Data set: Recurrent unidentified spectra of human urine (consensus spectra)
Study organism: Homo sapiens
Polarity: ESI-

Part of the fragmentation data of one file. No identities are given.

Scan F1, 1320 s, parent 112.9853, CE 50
68.0011 = 1, 68.9953 = 100

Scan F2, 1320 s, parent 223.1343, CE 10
179.1443 = 4, 223.1341 = 100

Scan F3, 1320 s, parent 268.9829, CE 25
59.0129 = 2, 79.9566 = 6, 87.0443 = 2, 96.9591 = 2, 118.9919 = 48, 126.9043 = 100, 127.0504 = 7, 145.0611 = 12, 169.0133 = 5, 172.8853 = 8, 188.9266 = 2, 189.0551 = 17, 189.0912 = 14, 197.1543 = 1, 200.8804 = 38, 201.0221 = 14, 201.8806 = 4, 207.1495 = 3, 207.1750 = 22, 222.8420 = 3, 223.8388 = 9, 224.1369 = 1, 224.1730 = 3, 225.1490 = 10, 225.1853 = 5, 251.1648 = 31, 254.1668 = 1, 268.9827 = 40

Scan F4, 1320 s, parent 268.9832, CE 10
118.9919 = 1, 126.9044 = 1, 200.8806 = 4, 201.0223 = 3, 223.8391 = 2, 246.9813 = 1, 268.9829 = 100

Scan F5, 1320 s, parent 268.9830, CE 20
79.9564 = 3, 118.9919 = 31, 126.9043 = 46, 127.0503 = 2, 145.0610 = 7, 169.0135 = 3, 180.8443 = 1, 188.9267 = 3, 189.0551 = 9, 189.0913 = 4, 200.8804 = 38, 201.0221 = 18, 201.8805 = 3, 207.1495 = 2, 207.1748 = 7, 222.8417 = 2, 223.8388 = 7, 224.1366 = 3, 224.1730 = 2, 225.0914 = 1, 225.1492 = 4, 225.1855 = 4, 251.1649 = 12, 268.9827 = 100

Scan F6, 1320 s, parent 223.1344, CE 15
179.1443 = 21, 223.1341 = 100

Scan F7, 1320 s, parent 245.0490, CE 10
245.0491 = 100

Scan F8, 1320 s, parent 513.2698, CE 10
513.2690 = 100, 513.3063 = 7

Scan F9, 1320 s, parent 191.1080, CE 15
102.9487 = 2, 146.9386 = 2, 191.1077 = 100

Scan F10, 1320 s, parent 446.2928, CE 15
113.0239 = 1, 174.9561 = 4, 175.0245 = 1, 242.9436 = 10, 289.1064 = 1, 310.8572 = 3, 310.9306 = 3, 335.0484 = 1, 378.0465 = 1, 378.1998 = 1, 379.0383 = 2, 379.1023 = 1, 379.2125 = 1, 446.2911 = 100

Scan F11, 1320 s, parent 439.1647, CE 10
439.1083 = 1, 439.1644 = 100, 439.2704 = 1

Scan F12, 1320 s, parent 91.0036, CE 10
58.0413 = 5, 65.0030 = 5, 69.8969 = 5, 70.9249 = 3, 88.9088 = 8, 91.0035 = 100

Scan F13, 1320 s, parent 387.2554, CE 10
113.0243 = 1, 175.0245 = 1, 387.2544 = 100

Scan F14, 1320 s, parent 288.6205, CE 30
94.9246 = 15, 96.9599 = 100, 126.9044 = 10, 130.9832 = 16, 138.0197 = 38, 146.9609 = 22, 158.9784 = 20, 174.9560 = 45, 177.1284 = 9, 191.1079 = 11, 221.1544 = 8, 224.0613 = 8, 242.0457 = 6, 245.0605 = 6, 245.1536 = 16, 263.1631 = 6

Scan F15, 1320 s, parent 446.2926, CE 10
242.9436 = 5, 310.8582 = 2, 310.9308 = 5, 378.2010 = 1, 378.9189 = 3, 446.2912 = 100

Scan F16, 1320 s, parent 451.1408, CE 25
96.9591 = 2, 383.1528 = 100, 384.1561 = 16, 451.1407 = 3

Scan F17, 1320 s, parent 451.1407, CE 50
79.9562 = 1, 96.9589 = 100, 383.1528 = 20, 384.1561 = 3

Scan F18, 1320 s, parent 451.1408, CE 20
383.1529 = 100, 384.1561 = 16, 451.1405 = 17

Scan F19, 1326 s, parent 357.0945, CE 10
289.1060 = 15, 313.0303 = 4, 357.0935 = 100

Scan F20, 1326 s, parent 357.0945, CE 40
151.1128 = 2, 191.1054 = 22, 235.0954 = 2, 241.0090 = 5, 245.1161 = 100, 259.0196 = 3, 269.0404 = 1, 269.1141 = 4, 289.1061 = 7, 313.0304 = 2, 313.1040 = 7, 357.0940 = 2

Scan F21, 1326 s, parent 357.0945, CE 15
245.1160 = 2, 289.1060 = 100, 313.0303 = 15, 313.1035 = 2, 357.0936 = 96

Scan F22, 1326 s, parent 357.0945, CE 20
245.1161 = 8, 289.1060 = 100, 313.0303 = 13, 313.1044 = 2, 357.0937 = 27

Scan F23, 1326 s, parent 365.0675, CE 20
174.9553 = 1, 229.0171 = 1, 365.0673 = 100

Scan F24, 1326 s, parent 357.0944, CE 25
245.1161 = 35, 289.1060 = 100, 313.0303 = 12, 313.1040 = 3, 357.0938 = 16

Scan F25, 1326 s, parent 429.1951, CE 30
85.0283 = 1, 96.9591 = 8, 113.0234 = 1, 429.1947 = 100

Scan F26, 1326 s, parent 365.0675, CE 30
79.9565 = 5, 80.9643 = 3, 102.9463 = 1, 145.9299 = 1, 149.0601 = 1, 217.1229 = 2, 218.1308 = 1, 229.0170 = 19, 230.0204 = 1, 245.0485 = 1, 252.1317 = 1, 257.1155 = 1, 262.1207 = 2, 283.0948 = 2, 285.1120 = 1, 286.1079 = 1, 321.0774 = 2, 365.0673 = 100

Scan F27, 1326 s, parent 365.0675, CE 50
79.9565 = 100, 80.9643 = 13, 96.9592 = 2, 102.9462 = 7, 120.9567 = 1, 124.0065 = 2, 136.0520 = 1, 137.0600 = 2, 148.0521 = 1, 149.0600 = 55, 150.0629 = 4, 162.0677 = 1, 163.0756 = 1, 165.0549 = 7, 165.0912 = 1, 202.0993 = 2, 216.0067 = 1, 216.1149 = 4, 217.1228 = 10, 218.1307 = 14, 219.1340 = 2, 229.0170 = 37, 230.0204 = 3, 262.1206 = 14, 263.1241 = 2, 283.0948 = 7, 285.1106 = 2, 365.0673 = 5

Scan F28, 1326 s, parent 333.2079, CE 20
333.2072 = 100

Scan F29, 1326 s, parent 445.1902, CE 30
75.0076 = 1, 85.0283 = 1, 96.9590 = 1, 113.0233 = 1, 259.1809 = 1, 385.1680 = 1, 445.1898 = 100

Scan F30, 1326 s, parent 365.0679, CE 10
174.9555 = 1, 365.0676 = 100
